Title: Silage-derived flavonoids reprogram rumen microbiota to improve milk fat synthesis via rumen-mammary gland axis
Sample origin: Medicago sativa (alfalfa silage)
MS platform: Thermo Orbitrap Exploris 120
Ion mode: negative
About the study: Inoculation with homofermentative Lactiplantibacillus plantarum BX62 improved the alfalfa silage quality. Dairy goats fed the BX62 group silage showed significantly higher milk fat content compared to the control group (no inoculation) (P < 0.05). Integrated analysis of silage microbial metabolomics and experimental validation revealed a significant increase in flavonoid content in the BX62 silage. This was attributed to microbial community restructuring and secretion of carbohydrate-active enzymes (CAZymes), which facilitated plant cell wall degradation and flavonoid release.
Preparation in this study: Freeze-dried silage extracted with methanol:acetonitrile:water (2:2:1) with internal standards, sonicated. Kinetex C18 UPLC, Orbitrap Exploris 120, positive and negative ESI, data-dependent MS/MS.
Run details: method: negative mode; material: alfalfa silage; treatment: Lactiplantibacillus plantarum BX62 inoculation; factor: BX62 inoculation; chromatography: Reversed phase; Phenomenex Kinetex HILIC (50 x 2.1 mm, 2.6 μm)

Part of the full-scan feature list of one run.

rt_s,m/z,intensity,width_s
328,375.1829,1.3e6,9
328,657.5050,1.3e6,3
328,632.4824,9.8e5,3
329,633.3657,6.5e6,16
329,461.1835,2.9e6,9
329,426.2997,2.8e6,4
329,365.1624,2.5e6,9
329,509.3388,2.2e6,3
329,462.2764,1.9e6,4
329,489.2954,1.7e6,5
329,312.2532,1.6e6,5
329,571.3141,1.5e6,9
330,1025.4919,1.3e6,10
330,431.3112,7.9e6,4
330,468.2406,2.1e6,4
330,392.2424,1.8e6,6
330,384.2739,1.7e6,5
330,1017.2191,1.5e6,4
330,716.5929,1.3e6,11
330,694.5063,1.3e6,4
330,1015.2206,1.2e6,4
330,528.2981,1.1e6,4
330,1042.2396,1.1e6,4
331,574.4575,9.6e5,3
331,430.3076,1.2e6,3
331,457.3267,9.6e5,3
331,285.2424,9.6e5,6
331,287.2216,4.0e6,12
332,687.3398,2.4e6,9
332,763.3518,1.8e6,6
332,90.7232,1.3e6,8
332,295.2630,1.3e6,3
332,705.3500,1.0e6,13
333,612.4461,1.6e6,3
333,638.4616,2.0e6,3
333,620.4507,1.0e6,3
333,356.2790,2.7e6,6
333,611.4432,2.1e6,3
333,897.3995,1.7e6,12
333,569.2981,1.2e6,10
334,499.1626,2.2e6,8
334,479.2226,1.4e6,3
335,686.4280,2.2e6,6
336,894.6829,4.6e6,5
336,862.6779,4.4e6,5
336,668.4174,2.2e6,4
336,319.2397,3.7e6,4
336,383.1878,3.5e6,3
336,567.5338,2.0e6,3
336,90.7233,1.5e6,6
336,372.3023,1.4e6,3
336,585.2567,1.1e6,10
337,838.4826,5.0e6,14
337,820.1838,8.1e6,3
339,719.3624,5.2e6,13
339,609.2718,5.2e6,9
339,572.4790,2.3e6,3
339,159.9780,2.1e6,18
339,593.4324,2.1e6,4
339,583.3138,1.7e6,14
339,511.3544,1.5e6,3
339,665.3545,1.2e6,11
339,139.0064,1.1e6,25
339,551.2844,1.1e6,9
339,607.3503,9.7e5,14
340,395.2243,6.1e6,3
340,847.4855,3.3e6,16
340,829.4725,1.2e6,17
340,625.4586,1.1e6,7
340,402.2997,5.8e6,4
340,438.2764,4.0e6,4
340,613.4586,2.8e6,4
340,640.4773,1.5e6,8
340,833.4961,1.3e6,16
340,375.3020,1.2e6,3
340,515.2633,3.1e6,9
340,465.2954,2.4e6,4
340,623.2872,2.3e6,11
340,502.2250,1.8e6,4
341,831.4903,7.7e6,16
341,609.3908,6.6e6,3
341,629.3343,6.0e6,13
341,527.2876,5.6e6,8
341,785.4039,2.3e6,20
341,636.4101,1.7e6,3
341,657.3653,1.6e6,12
341,745.2877,1.3e6,12
341,633.4352,2.0e6,4
341,161.9129,1.6e6,12
341,813.4344,1.5e6,15
342,279.1260,1.8e6,9
342,339.3253,1.8e6,5
342,656.3535,2.0e6,10
342,528.2910,1.5e6,8
343,809.4948,2.3e6,4
343,836.5125,1.2e6,4
344,655.3500,5.5e6,10
344,327.2529,1.3e6,7
345,200.8580,3.1e6,17
345,258.8997,1.3e6,13
346,425.1982,4.3e6,2
346,832.4940,3.8e6,17
346,452.2767,3.0e6,15
346,114.9336,1.4e6,20
347,160.9732,4.6e6,20
347,367.3567,9.8e5,14
347,687.4935,6.7e6,8
347,98.9388,6.5e6,19
347,711.4946,6.2e6,8
347,671.4639,5.8e6,7
347,715.5247,5.3e6,8
347,695.4634,4.9e6,8
347,102.9315,3.4e6,20
347,693.4477,3.1e6,6
347,699.4947,2.8e6,8
347,669.4474,2.6e6,7
347,683.4635,1.9e6,6
347,709.4790,1.7e6,8
347,494.3109,1.6e6,4
347,879.3989,1.6e6,16
347,467.2923,1.2e6,5
347,691.4322,1.1e6,7
347,577.4819,1.1e6,16
348,431.3151,2.4e6,6
348,697.4781,2.1e6,9
348,659.4632,2.0e6,6
348,99.9253,1.7e6,18
348,588.4462,1.4e6,4
348,638.4260,9.5e5,5
348,297.2787,7.8e6,4
348,635.4510,4.3e6,6
348,611.4067,3.9e6,5
348,561.4276,2.0e6,4
348,473.2810,1.9e6,9
349,136.8912,4.7e6,9
349,135.8942,1.6e6,9
349,525.4509,2.2e6,6
350,588.4746,5.1e6,7
350,615.4939,3.7e6,7
350,649.4585,2.2e6,9
350,478.2925,1.5e6,11
350,248.0791,1.0e6,9
351,253.0345,3.7e6,11
351,103.0032,3.4e6,10
351,117.9282,3.1e6,21
351,673.5036,2.0e6,10
351,158.9681,1.2e6,9
351,381.3359,9.8e5,10
351,216.8529,2.6e6,14
351,112.9851,1.4e6,16
351,107.9229,1.0e6,3
352,895.3939,7.9e6,5
352,1027.5083,1.5e6,3
352,925.4047,1.3e6,21
352,909.4107,1.3e6,7
352,865.4204,1.2e6,7
352,477.3935,1.1e6,5
353,194.9051,2.9e6,5
353,417.2009,1.3e6,4
353,141.0163,7.0e6,2
353,269.2113,2.3e6,2
353,257.2113,1.9e6,3
353,160.9348,1.6e6,3
353,182.9879,9.6e5,9
354,293.2112,6.4e6,3
354,281.2476,4.4e6,5
354,243.1956,2.6e6,2
354,301.0344,1.4e6,7
354,390.2997,1.4e6,2
354,311.2946,1.2e6,4
354,313.2375,1.1e6,5
354,543.4617,1.0e6,2
354,444.3109,1.0e6,3
354,712.4792,5.4e6,8
354,591.2598,2.7e6,4
354,677.3525,1.4e6,3
354,809.3934,1.4e6,2
354,146.9654,1.0e6,4
355,491.2558,1.6e6,4
355,330.0691,1.5e6,5
355,612.5192,1.6e6,9
358,715.0367,1.8e6,4
